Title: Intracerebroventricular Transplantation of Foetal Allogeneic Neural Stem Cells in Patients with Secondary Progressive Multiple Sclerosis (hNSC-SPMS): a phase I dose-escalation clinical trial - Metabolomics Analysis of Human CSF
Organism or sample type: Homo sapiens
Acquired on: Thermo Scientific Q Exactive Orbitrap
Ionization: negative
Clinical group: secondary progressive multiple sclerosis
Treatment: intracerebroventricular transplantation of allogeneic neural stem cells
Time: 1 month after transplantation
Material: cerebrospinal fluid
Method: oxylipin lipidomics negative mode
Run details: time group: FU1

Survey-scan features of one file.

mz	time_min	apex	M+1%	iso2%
127.039	2.98	2.8e4	-	-
269.140	2.98	2.4e4	-	-
273.171	3.00	6.5e4	-	-
304.040	3.01	4.0e4	-	-
377.004	3.01	2.6e4	-	-
304.965	3.01	2.4e4	-	-
221.082	3.03	2.0e5	12	-
302.005	3.03	8.7e4	-	-
303.003	3.03	6.6e4	-	-
347.011	3.03	5.8e4	-	-
282.995	3.03	5.1e4	-	-
289.070	3.03	5.0e4	-	-
139.006	3.03	3.3e4	-	-
281.137	3.04	3.9e4	-	-
255.160	3.04	2.5e4	-	-
299.187	3.05	2.9e4	-	-
127.039	3.05	2.6e4	-	-
449.276	3.06	2.3e4	-	-
431.123	3.06	2.1e4	-	-
375.025	3.08	2.4e5	27	17
357.014	3.08	1.3e5	22	18
118.926	3.08	5.5e4	-	-
211.134	3.08	2.7e4	-	-
114.935	3.08	2.3e4	-	-
229.144	3.10	1.2e5	15	-
287.045	3.10	2.5e4	-	-
365.035	3.10	2.3e4	-	-
315.058	3.11	2.4e5	-	-
221.118	3.11	1.2e5	-	-
403.946	3.11	1.1e5	23	44
351.035	3.11	9.6e4	24	52
291.016	3.11	7.7e4	-	-
413.975	3.11	6.8e4	30	-
300.043	3.11	5.1e4	-	-
385.021	3.11	4.9e4	-	-
316.057	3.11	4.6e4	-	-
317.054	3.11	3.5e4	-	-
359.022	3.11	2.6e4	-	-
173.118	3.12	9.1e4	-	-
439.153	3.12	4.2e4	-	-
223.376	3.12	2.5e4	-	-
239.092	3.12	4.5e4	-	-
127.039	3.12	2.4e4	-	-
249.113	3.13	5.1e4	-	-
316.075	3.15	2.8e4	-	-
289.106	3.16	3.9e4	-	-
307.098	3.16	2.8e4	-	-
127.039	3.19	2.5e4	-	-
288.937	3.19	2.0e4	-	-
195.139	3.20	2.5e4	-	-
315.181	3.21	1.1e5	19	-
215.165	3.21	6.1e4	-	-
321.132	3.22	2.2e4	-	-
209.154	3.23	1.5e5	15	-
253.145	3.23	7.4e4	-	-
271.192	3.24	2.8e4	-	-
115.919	3.25	3.1e5	-	-
361.133	3.25	2.5e4	-	-
300.026	3.26	6.1e4	-	-
427.033	3.26	3.7e4	-	-
193.086	3.27	1.6e5	-	-
255.055	3.27	5.4e4	-	-
301.024	3.27	4.8e4	-	-
217.112	3.27	3.3e4	-	-
227.201	3.27	2.2e4	-	-
403.946	3.28	1.9e5	24	39
371.975	3.28	6.8e4	-	-
297.583	3.28	6.5e4	-	-
359.022	3.28	6.3e4	-	-
684.036	3.28	6.0e4	-	-
317.628	3.28	4.1e4	-	-
584.139	3.28	3.4e4	-	-
405.028	3.28	3.1e4	-	-
447.083	3.28	2.8e4	-	-
256.236	3.28	2.7e4	-	-
419.051	3.28	2.5e4	-	-
300.043	3.28	2.7e5	10	-
316.057	3.28	2.1e5	-	-
287.045	3.28	2.0e5	-	-
357.016	3.28	1.6e5	-	-
686.013	3.28	1.4e5	63	40
272.993	3.28	1.3e5	-	-
434.991	3.28	1.3e5	37	16
413.975	3.28	1.3e5	18	-
301.006	3.28	1.1e5	-	-
454.981	3.28	1.1e5	-	-
301.041	3.28	1.1e5	-	-
208.975	3.28	1.0e5	-	-
227.165	3.28	1.0e5	19	-
527.021	3.28	1.0e5	-	-
370.977	3.28	9.0e4	-	-
245.997	3.28	8.6e4	-	-
421.085	3.28	8.4e4	29	-
292.015	3.28	8.3e4	-	-
436.970	3.28	7.0e4	-	-
561.976	3.28	6.6e4	-	-
228.983	3.28	6.2e4	-	-
246.994	3.28	5.5e4	-	-
293.013	3.28	5.3e4	-	-
507.031	3.28	5.2e4	-	-
364.931	3.28	5.2e4	-	-
399.010	3.28	4.8e4	-	-
453.013	3.28	4.8e4	-	-
685.036	3.28	4.6e4	-	-
393.053	3.28	4.1e4	-	-
282.995	3.28	4.0e4	-	-
511.117	3.28	3.9e4	-	-
215.004	3.28	3.8e4	-	-
463.957	3.28	3.7e4	-	-
487.948	3.28	3.7e4	-	-
405.053	3.28	3.5e4	-	-
358.014	3.28	3.3e4	-	-
380.033	3.28	3.2e4	-	-
359.003	3.28	3.2e4	-	-
486.950	3.28	2.9e4	-	-
446.995	3.28	2.8e4	-	-
210.955	3.28	2.7e4	-	-
408.932	3.28	2.6e4	-	-
583.958	3.28	2.5e4	-	-
435.100	3.28	2.5e4	-	-
355.029	3.28	2.3e4	-	-
137.026	3.28	2.2e4	-	-
102.932	3.28	2.0e4	-	-
385.024	3.29	2.9e5	21	11
320.033	3.29	2.7e5	9	-
375.025	3.29	1.5e5	29	18
321.030	3.29	1.1e5	-	-
154.946	3.29	1.0e5	-	-
419.961	3.29	1.0e5	-	-
227.986	3.29	9.7e4	-	-
418.962	3.29	9.2e4	-	-
461.960	3.29	8.6e4	-	-
420.959	3.29	6.9e4	34	-
400.989	3.29	6.8e4	-	-
385.012	3.29	5.3e4	-	-
397.003	3.29	5.2e4	-	-
405.089	3.29	4.5e4	-	-
431.031	3.29	4.4e4	-	-
156.980	3.29	3.9e4	-	-
743.140	3.29	3.9e4	-	-
559.997	3.29	3.7e4	-	-
383.033	3.29	3.5e4	-	-
416.962	3.29	3.4e4	-	-
415.014	3.29	3.3e4	-	-
468.977	3.29	3.3e4	-	-
409.932	3.29	3.1e4	-	-
368.977	3.29	2.9e4	-	-
367.036	3.29	2.6e4	-	-
345.032	3.29	2.5e4	-	-
228.966	3.29	2.5e4	-	-
160.973	3.29	2.1e4	-	-
302.005	3.29	2.1e4	-	-
435.082	3.30	3.4e4	-	-
171.019	3.30	3.3e4	-	-
359.084	3.30	2.2e4	-	-
261.099	3.30	3.5e4	-	-
270.216	3.30	2.6e4	-	-
240.064	3.31	6.4e4	-	-
162.893	3.31	9.9e4	-	-
194.049	3.31	2.0e4	-	-
177.091	3.32	4.0e4	-	-
255.197	3.32	3.7e4	-	-
191.107	3.32	2.2e4	-	-
285.207	3.33	2.7e4	-	-
374.245	3.34	3.4e4	-	-
420.251	3.34	2.4e4	-	-
204.940	3.36	2.6e4	-	-
329.234	3.37	2.0e5	21	-
500.090	3.37	4.5e4	-	-
117.054	3.38	2.7e5	-	-
101.932	3.38	5.1e4	-	-
355.029	3.38	2.7e5	-	-
373.953	3.38	2.1e5	-	-
484.999	3.39	2.1e5	-	-
357.014	3.39	2.2e5	-	-
375.024	3.39	1.5e5	-	-
158.978	3.39	1.5e5	-	-
657.159	3.39	1.4e5	-	-
192.980	3.39	1.3e5	-	-
600.026	3.39	1.1e5	-	-
206.996	3.40	2.8e5	-	-
225.378	3.40	2.6e5	-	-
221.048	3.40	2.0e5	-	-
277.033	3.40	2.0e5	-	-
223.680	3.40	1.5e5	-	-
224.674	3.40	1.3e5	-	-
485.997	3.40	1.3e5	-	-
150.988	3.40	1.1e5	-	-
118.926	3.40	1.1e5	-	-
243.035	3.40	3.2e5	-	-
150.008	3.40	2.8e5	-	-
463.234	3.40	2.7e5	-	-
351.034	3.40	2.2e5	-	-
269.212	3.40	2.2e5	-	-
203.059	3.40	2.0e5	-	-
381.966	3.40	1.6e5	-	-
146.922	3.40	1.3e5	-	-
583.139	3.40	1.1e5	-	-
464.113	3.41	2.3e5	-	-
582.141	3.42	1.6e5	-	-
223.677	3.42	2.6e5	-	-
238.677	3.42	2.4e5	-	-
510.119	3.42	2.2e5	-	-
656.161	3.42	1.5e5	-	-
342.982	3.42	1.3e5	-	-
530.043	3.42	1.1e5	-	-
505.980	3.42	1.1e5	-	-
384.950	3.42	1.0e5	-	-
149.071	3.42	5.4e4	-	-
143.045	3.43	9.1e4	-	-
181.097	3.43	5.6e4	-	-
593.123	3.43	1.2e5	-	-
120.055	3.43	1.1e5	-	-
159.065	3.43	6.5e4	-	-
145.086	3.43	5.9e4	-	-
222.938	3.44	1.1e5	-	-
355.987	3.44	8.5e4	-	-
430.006	3.44	7.2e4	-	-
374.045	3.44	6.7e4	-	-
330.030	3.44	5.3e4	-	-
327.034	3.44	5.2e4	-	-
162.019	3.44	4.9e4	-	-
171.019	3.44	4.1e4	-	-
465.111	3.45	9.5e4	-	-
131.070	3.45	6.8e4	-	-
165.066	3.45	4.0e4	-	-
171.065	3.45	3.5e4	-	-
137.071	3.45	8.7e4	-	-
201.038	3.45	8.6e4	-	-
242.943	3.45	6.7e4	-	-
573.109	3.45	5.9e4	-	-
363.925	3.45	4.9e4	-	-
731.177	3.45	4.6e4	-	-
138.055	3.45	4.2e4	-	-
213.113	3.45	3.3e4	-	-
581.141	3.46	2.6e5	-	-
657.158	3.46	1.3e5	32	-
375.950	3.46	8.2e4	-	-
114.933	3.46	8.2e4	-	-
302.985	3.46	6.7e4	-	-
232.998	3.46	5.9e4	-	-
551.148	3.46	4.7e4	-	-
148.051	3.46	3.8e4	-	-
133.040	3.46	3.7e4	-	-
101.023	3.46	2.9e4	-	-
243.160	3.46	2.4e5	13	-
365.922	3.46	3.1e4	-	-
135.055	3.46	2.8e4	-	-
190.011	3.46	2.8e4	-	-
198.113	3.46	2.7e4	-	-
730.179	3.47	5.8e4	-	-
125.071	3.47	5.1e4	-	-
154.050	3.47	3.9e4	-	-
139.006	3.47	3.2e4	-	-
183.102	3.47	2.9e4	-	-
732.177	3.47	2.5e4	-	-
102.931	3.47	2.4e4	-	-
346.054	3.47	9.6e4	-	-
151.050	3.47	5.0e4	-	-
148.918	3.47	3.7e4	-	-
224.675	3.47	3.7e4	-	-
744.141	3.47	3.3e4	-	-
238.958	3.47	3.2e4	-	-
431.123	3.47	3.1e4	-	-
146.081	3.47	2.7e4	-	-
107.024	3.47	2.5e4	-	-
261.914	3.47	2.5e4	-	-
159.893	3.48	7.6e4	-	-
164.082	3.48	4.7e4	-	-
231.932	3.48	3.4e4	-	-
291.102	3.48	2.1e4	-	-
494.110	3.49	7.0e4	39	-
127.086	3.49	4.0e4	-	-
169.086	3.49	4.0e4	-	-
127.014	3.49	2.8e4	-	-
182.921	3.49	2.6e4	-	-
286.065	3.49	2.6e4	-	-
223.378	3.49	2.4e5	-	-
180.972	3.49	8.7e4	-	-
136.893	3.49	3.7e4	-	-
148.949	3.49	2.7e4	-	-
134.864	3.49	2.7e4	-	-
285.942	3.49	2.6e4	-	-
114.018	3.49	2.4e4	-	-
357.192	3.49	2.1e4	-	-
193.098	3.49	2.0e4	-	-
227.201	3.50	3.3e4	-	-
358.014	3.50	3.0e4	-	-
197.118	3.50	2.3e4	-	-
147.957	3.50	2.1e4	-	-
172.097	3.50	2.1e4	-	-
235.926	3.50	4.4e4	-	-
208.953	3.50	4.2e4	-	-
201.076	3.50	3.2e4	-	-
183.077	3.50	2.6e4	-	-
239.903	3.50	2.3e4	-	-
373.045	3.51	2.7e5	26	-
187.133	3.51	1.2e5	-	-
499.090	3.51	9.9e4	-	-
156.894	3.51	6.8e4	-	-
118.926	3.51	6.0e4	-	-
199.940	3.51	5.9e4	-	-
283.192	3.51	5.1e4	-	-
279.908	3.51	3.8e4	-	-
145.930	3.51	3.7e4	-	-
217.112	3.51	3.3e4	-	-
180.923	3.51	3.0e4	-	-
299.186	3.51	2.5e4	-	-
195.113	3.51	2.4e4	-	-
207.113	3.51	2.4e4	-	-
255.122	3.51	2.3e4	-	-
269.034	3.51	2.3e4	-	-
340.984	3.51	2.2e4	-	-
552.149	3.51	2.1e4	-	-
289.937	3.51	1.4e5	-	-
270.207	3.51	7.4e4	-	-
164.895	3.51	4.5e4	-	-
152.978	3.51	3.8e4	-	-
166.923	3.51	3.7e4	-	-
241.217	3.51	3.2e4	-	-
114.935	3.51	2.9e4	-	-
144.044	3.51	2.8e4	-	-
207.931	3.51	2.5e4	-	-
639.128	3.51	2.1e4	-	-
146.922	3.52	8.1e4	-	-
223.123	3.52	3.1e4	-	-
310.931	3.52	2.3e4	-	-
205.988	3.52	2.1e4	-	-
239.165	3.52	2.1e4	-	-
234.911	3.52	2.0e4	-	-
245.947	3.52	3.0e4	-	-
443.280	3.52	2.5e4	-	-
176.961	3.52	2.1e4	-	-
137.034	3.52	2.1e4	-	-
111.007	3.52	2.1e4	-	-
162.066	3.52	2.1e4	-	-
226.997	3.52	2.0e4	-	-
318.265	3.53	1.2e5	-	-
327.218	3.53	2.8e4	-	-
179.070	3.53	2.7e4	-	-
124.039	3.53	2.4e4	-	-
160.998	3.53	2.3e4	-	-
202.939	3.53	2.1e4	-	-
227.128	3.54	5.0e4	-	-
206.972	3.54	2.8e4	-	-
501.088	3.54	2.1e4	-	-
222.679	3.54	2.3e5	-	-
238.672	3.54	1.1e5	-	-
118.926	3.54	5.9e4	-	-
253.955	3.54	2.4e4	-	-
224.671	3.54	2.1e4	-	-
249.978	3.55	1.6e5	-	-
161.893	3.55	4.6e4	-	-
209.117	3.55	2.4e4	-	-
187.941	3.55	2.2e4	-	-
303.989	3.55	1.1e5	-	-
498.093	3.55	8.1e4	-	-
235.944	3.55	3.6e4	-	-
178.977	3.56	7.4e4	-	-
191.107	3.56	5.4e4	-	-
158.892	3.56	5.0e4	-	-
134.046	3.56	3.5e4	-	-
357.924	3.56	2.9e4	-	-
377.022	3.56	2.6e4	-	-
103.919	3.56	2.4e4	-	-
329.197	3.56	2.4e4	-	-
129.018	3.56	2.4e4	-	-
112.039	3.56	4.0e4	-	-
500.090	3.56	4.0e4	-	-
431.265	3.56	3.5e4	-	-
157.050	3.56	3.0e4	-	-
571.112	3.57	6.6e4	39	-
211.133	3.57	6.1e4	-	-
134.035	3.57	4.1e4	-	-
168.102	3.57	3.9e4	-	-
505.093	3.57	3.5e4	-	-
102.932	3.57	2.5e4	-	-
309.171	3.57	2.3e4	-	-
515.122	3.58	1.5e5	25	-
459.203	3.58	1.4e5	24	-
146.938	3.58	3.5e4	-	-
190.928	3.58	2.5e4	-	-
547.060	3.58	2.1e4	-	-
147.920	3.58	5.5e4	-	-
405.090	3.58	4.5e4	-	-
292.995	3.58	3.9e4	-	-
289.069	3.58	2.9e4	-	-
190.098	3.58	2.2e4	-	-
329.234	3.59	4.6e4	-	-
229.180	3.59	3.8e4	-	-
147.055	3.59	2.2e4	-	-
351.034	3.59	1.9e5	23	56
339.919	3.59	2.2e4	-	-
315.058	3.60	1.3e5	-	-
228.003	3.60	3.7e4	-	-
208.976	3.60	2.5e4	-	-
316.057	3.60	2.2e4	-	-
361.063	3.61	5.3e4	-	-
118.926	3.61	5.2e4	-	-
243.018	3.61	3.5e4	-	-
